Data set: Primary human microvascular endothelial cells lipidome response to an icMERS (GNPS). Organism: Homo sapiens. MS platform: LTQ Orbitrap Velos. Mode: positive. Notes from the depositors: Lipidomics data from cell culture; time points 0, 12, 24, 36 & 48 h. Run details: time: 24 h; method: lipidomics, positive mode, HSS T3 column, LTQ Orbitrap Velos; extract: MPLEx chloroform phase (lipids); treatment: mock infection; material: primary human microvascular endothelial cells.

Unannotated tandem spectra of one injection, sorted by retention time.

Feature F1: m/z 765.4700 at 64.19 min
407.4236|100
409.4305|77
748.5125|72
408.4415|54
389.3966|44
747.9047|42
391.3918|38
324.0963|23
390.4153|21
321.9829|19
580.5583|17
709.4910|14
323.0266|10
730.8286|7

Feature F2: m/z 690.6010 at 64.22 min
673.6333|100
341.3036|18
655.6026|18
673.0118|15
389.2742|13
315.2465|5

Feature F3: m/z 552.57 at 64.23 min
534.6846|100
535.6842|71
496.3538|20

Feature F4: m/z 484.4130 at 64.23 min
484.4132|100
232.1691|18
465.5214|1

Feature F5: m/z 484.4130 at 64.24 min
232.2007|100
233.1602|19
466.5379|15
467.4953|14

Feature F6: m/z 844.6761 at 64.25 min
184.0635|100
660.6814|34
185.0481|14
827.9322|9
659.7655|4
785.8456|4
826.9459|3

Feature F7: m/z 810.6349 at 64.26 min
184.0730|100
339.2884|29
419.3510|26
95.0850|24
337.2730|23
313.2730|17
109.1008|15
421.3665|14
294.3147|11
121.1008|11
135.1166|9
393.3354|9
97.1007|8
93.0694|8

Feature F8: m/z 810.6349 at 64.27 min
472.4114|100
392.3309|87
669.7131|82
474.4198|77
792.7549|62
498.4354|59
390.3129|43
449.4177|41
419.4255|38
418.3865|34
446.3817|29
448.4271|23
421.4069|21
450.4143|19

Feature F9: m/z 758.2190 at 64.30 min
281.0506|100
299.0611|71
341.0170|65
149.0446|60
415.0359|60
359.0277|55
221.0839|50
355.0694|49
225.0426|29
147.0654|17
429.0877|16
239.0946|16
344.9760|15
285.0089|13

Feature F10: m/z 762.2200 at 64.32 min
184.0729|100
283.0476|22
149.0444|19
301.0581|19
281.0504|17
343.0146|15
299.0606|13
361.0252|12
417.0340|11
185.0765|11
357.0669|11
282.0503|11
221.0840|10
223.0800|9

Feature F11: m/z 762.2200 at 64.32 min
507.1229|100
505.1505|98
283.0219|88
506.1503|67
431.0826|61
620.6374|56
281.0479|55
184.0752|53
282.0288|53
433.1077|41
432.1058|34
284.0450|32
504.1806|30
577.6155|27

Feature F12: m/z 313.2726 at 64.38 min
313.2731|100
257.2470|10
95.0850|7
109.1008|5
239.2367|4
97.1007|3
123.1165|2
137.1323|1
103.0749|1
111.1163|1
221.2253|1
117.0908|1
125.1320|1

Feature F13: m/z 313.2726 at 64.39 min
257.2899|100
239.2325|89
95.0893|37
81.0938|25
83.1163|22
123.0776|22
137.1626|17
295.2563|11
71.0787|8
165.1902|7
205.1318|5
281.3123|5
67.0683|4
271.2822|4

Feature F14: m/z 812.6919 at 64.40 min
184.0730|100
207.9977|16
420.3543|16
421.3578|10
419.3510|7
264.2678|7
605.5498|5
95.0850|5
109.1008|4
124.9995|4
97.1007|4
227.1272|4
671.6326|4
338.2770|3

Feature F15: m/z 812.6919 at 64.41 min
794.6830|100
671.6696|84
393.3134|21
627.5797|19
511.5027|18
392.3279|18
632.6871|17
420.3665|12
394.2935|12
777.7425|11
184.0633|10
421.3453|9
607.5645|7
474.4256|7

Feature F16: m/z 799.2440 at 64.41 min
184.0730|100
185.0766|9
264.2677|4
265.2712|3

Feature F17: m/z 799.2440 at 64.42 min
739.6992|100
657.6800|95
781.7744|83
184.0322|67
780.7725|57
658.6794|47
740.7171|42
460.4634|22
741.7723|20
378.2842|18
404.2914|15
615.6883|15
763.6843|11
643.6819|10

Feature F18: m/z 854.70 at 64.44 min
184.0594|100
713.7776|27
185.0495|6
836.9532|5
795.7758|3

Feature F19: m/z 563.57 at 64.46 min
545.6140|100
527.6135|33
544.6791|14
191.1856|9
505.5918|7
149.1528|6
123.1464|5
487.5517|5
151.1994|4
307.3442|4
546.5930|4
137.0950|4
507.4994|4
177.1756|3

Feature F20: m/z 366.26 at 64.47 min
348.3396|100
349.3619|65
320.2424|19
293.3353|18
240.1279|14
135.1281|14
331.3546|13
226.1816|12
306.2707|11
347.6571|11
137.9483|10
296.3659|10
330.2931|10
288.3604|9

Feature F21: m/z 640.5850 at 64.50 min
622.6786|100
468.4965|53
412.4035|27
352.4049|22
605.5558|21
623.5903|20
339.2299|16
341.3151|16
482.4972|13
594.6348|11
296.3311|9
355.3711|8
580.6196|6
299.2757|6

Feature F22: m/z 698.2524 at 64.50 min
221.0841|100
225.0427|59
149.0447|46
281.0507|41
239.0946|32
295.1026|32
299.0613|28
207.0322|20
147.0654|14
369.1213|14
355.0696|9
167.0551|6
209.0113|4
313.1131|4

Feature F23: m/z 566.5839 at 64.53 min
267.2675|100
566.5826|25
548.5751|13
300.3254|7
282.3151|4
239.2366|3

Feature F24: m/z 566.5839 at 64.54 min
267.3164|100
548.6545|36
549.5660|23
300.3716|20
282.3046|5

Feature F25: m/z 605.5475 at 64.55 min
587.7043|100
265.3035|77
586.6923|52
267.3070|25
341.3613|24
247.2823|18
321.3403|16
569.7048|13
151.1895|9
531.6286|8
293.3606|8
546.6349|7
135.1376|6
561.6993|6

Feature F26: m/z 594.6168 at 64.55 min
594.6172|100
310.3100|44
267.2678|26
295.2991|25
328.3205|15
239.2367|14
323.3304|13
576.6074|4
311.2924|2
565.6111|1
300.3254|1

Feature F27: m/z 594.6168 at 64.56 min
310.3594|100
328.3417|38
295.3193|22
267.3013|20
576.6917|14
323.3740|14
239.2698|10

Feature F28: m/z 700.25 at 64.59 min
221.0838|100
225.0425|63
149.0444|55
239.0945|30
223.0804|30
281.0504|29
222.0840|27
295.1022|24
299.0610|23
207.0320|18
227.0390|18
297.0998|16
283.0476|16
226.0424|15

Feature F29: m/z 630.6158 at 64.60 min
612.6340|100
264.3208|71
600.6399|16
282.3033|6
366.4151|3

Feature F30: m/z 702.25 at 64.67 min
685.3582|100
683.7504|57
684.6979|56
371.1099|51
297.0820|51
223.0562|41
221.0070|38
372.1534|35
373.0683|33
295.0774|31
296.0818|29
370.1242|28
222.1205|22
369.0738|20
